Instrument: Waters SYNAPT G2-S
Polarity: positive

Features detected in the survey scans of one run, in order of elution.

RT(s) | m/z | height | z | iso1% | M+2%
712 | 345.2020 | 4.6e3 | - | - | -
712 | 289.1767 | 3.8e3 | - | - | -
712 | 469.1597 | 3.7e3 | - | - | -
712 | 400.2152 | 2.4e3 | - | - | -
712 | 848.2548 | 2.1e3 | - | - | -
712 | 645.3021 | 1.9e3 | - | - | -
712 | 251.1999 | 1.8e3 | - | - | -
712 | 303.1940 | 1.8e3 | - | - | -
717 | 315.0522 | 1.2e4 | - | - | -
717 | 350.2526 | 1.1e4 | - | - | -
717 | 383.2172 | 1.1e4 | - | - | -
717 | 623.3133 | 1.1e4 | - | - | -
717 | 403.2434 | 9.6e3 | - | - | -
717 | 325.2147 | 5.1e3 | - | - | -
717 | 273.0054 | 3.1e3 | - | - | -
717 | 435.1449 | 2.6e3 | - | - | -
717 | 479.1079 | 1.9e3 | - | - | -
717 | 347.2193 | 1.9e3 | - | - | -
717 | 291.1930 | 1.9e3 | - | - | -
717 | 214.9674 | 1.8e3 | - | - | -
717 | 194.1172 | 1.6e3 | - | - | -
717 | 381.2588 | 1.4e3 | - | - | -
717 | 645.3304 | 1.4e3 | - | - | -
717 | 201.1267 | 1.2e3 | - | - | -
721 | 249.1840 | 8.3e3 | - | - | -
721 | 107.0860 | 7.2e3 | - | - | -
721 | 194.9593 | 6.1e3 | - | - | -
721 | 117.0700 | 5.4e3 | - | - | -
721 | 118.0655 | 3.5e3 | - | - | -
721 | 158.0964 | 1.8e3 | - | - | -
725 | 279.0924 | 1.2e4 | 1 | 19 | -
725 | 558.3136 | 1.0e4 | - | - | -
725 | 583.3203 | 9.9e3 | - | - | -
725 | 253.9960 | 8.8e3 | - | - | -
725 | 514.2883 | 8.5e3 | - | - | -
725 | 508.3007 | 5.7e3 | 1 | 39 | -
725 | 221.1531 | 5.1e3 | - | - | -
725 | 315.1935 | 4.2e3 | - | - | -
725 | 527.3138 | 4.1e3 | - | - | -
725 | 413.1338 | 3.2e3 | - | - | -
725 | 456.3513 | 3.2e3 | - | - | -
725 | 229.1578 | 2.7e3 | - | - | -
725 | 235.1681 | 1.8e3 | - | - | -
725 | 535.1039 | 1.7e3 | - | - | -
725 | 177.1638 | 1.5e3 | - | - | -
730 | 436.2707 | 9.1e3 | - | - | -
730 | 321.2398 | 5.7e3 | - | - | -
730 | 348.2915 | 5.2e3 | - | - | -
730 | 196.9749 | 5.1e3 | - | - | -
730 | 583.2789 | 4.3e3 | - | - | -
730 | 201.1634 | 4.1e3 | - | - | -
730 | 226.9854 | 3.4e3 | - | - | -
730 | 316.0533 | 3.1e3 | - | - | -
730 | 213.9697 | 3.0e3 | - | - | -
730 | 163.1481 | 2.4e3 | - | - | -
730 | 238.0012 | 2.3e3 | - | - | -
730 | 421.2689 | 2.3e3 | - | - | -
730 | 197.0443 | 1.9e3 | - | - | -
733 | 397.3099 | 1.3e4 | - | - | -
733 | 613.3332 | 1.2e4 | - | - | -
733 | 285.2200 | 9.2e3 | - | - | -
733 | 463.3025 | 8.1e3 | - | - | -
733 | 267.2100 | 7.9e3 | - | - | -
733 | 307.1874 | 7.4e3 | - | - | -
733 | 317.2096 | 6.4e3 | - | - | -
733 | 293.2102 | 5.8e3 | - | - | -
733 | 653.3252 | 5.2e3 | 1 | 45 | -
733 | 238.0769 | 1.9e3 | - | - | -
739 | 153.0033 | 9.2e3 | - | - | -
739 | 415.3184 | 8.5e3 | - | - | -
739 | 399.3273 | 7.4e3 | - | - | -
739 | 526.3897 | 7.4e3 | - | - | -
739 | 139.9879 | 4.1e3 | - | - | -
739 | 329.2477 | 3.4e3 | - | - | -
739 | 118.0867 | 3.0e3 | - | - | -
739 | 100.9572 | 2.6e3 | - | - | -
739 | 251.0912 | 2.0e3 | - | - | -
742 | 386.3243 | 8.6e3 | - | - | -
742 | 822.5660 | 4.1e3 | - | - | -
747 | 538.3471 | 9.9e3 | - | - | -
747 | 584.2912 | 6.4e3 | - | - | -
751 | 652.4071 | 8.5e3 | - | - | -
751 | 696.4331 | 8.0e3 | - | - | -
755 | 549.2955 | 1.0e4 | - | - | -
760 | 387.2869 | 1.1e4 | - | - | -
760 | 309.1898 | 7.9e3 | - | - | -
769 | 564.3564 | 3.6e3 | - | - | -
772 | 258.1093 | 1.2e4 | - | - | -
777 | 354.2810 | 4.4e3 | - | - | -
785 | 608.3853 | 1.1e4 | - | - | -
785 | 279.2308 | 8.5e3 | - | - | -
785 | 267.2098 | 7.2e3 | - | - | -
790 | 619.2821 | 1.3e4 | - | - | -
790 | 463.2196 | 1.2e4 | - | - | -
790 | 648.4204 | 1.0e4 | - | - | -
790 | 203.1792 | 9.6e3 | - | - | -
790 | 171.1169 | 8.1e3 | - | - | -
790 | 243.2101 | 8.0e3 | - | - | -
790 | 497.1570 | 8.0e3 | - | - | -
790 | 185.1325 | 7.4e3 | - | - | -
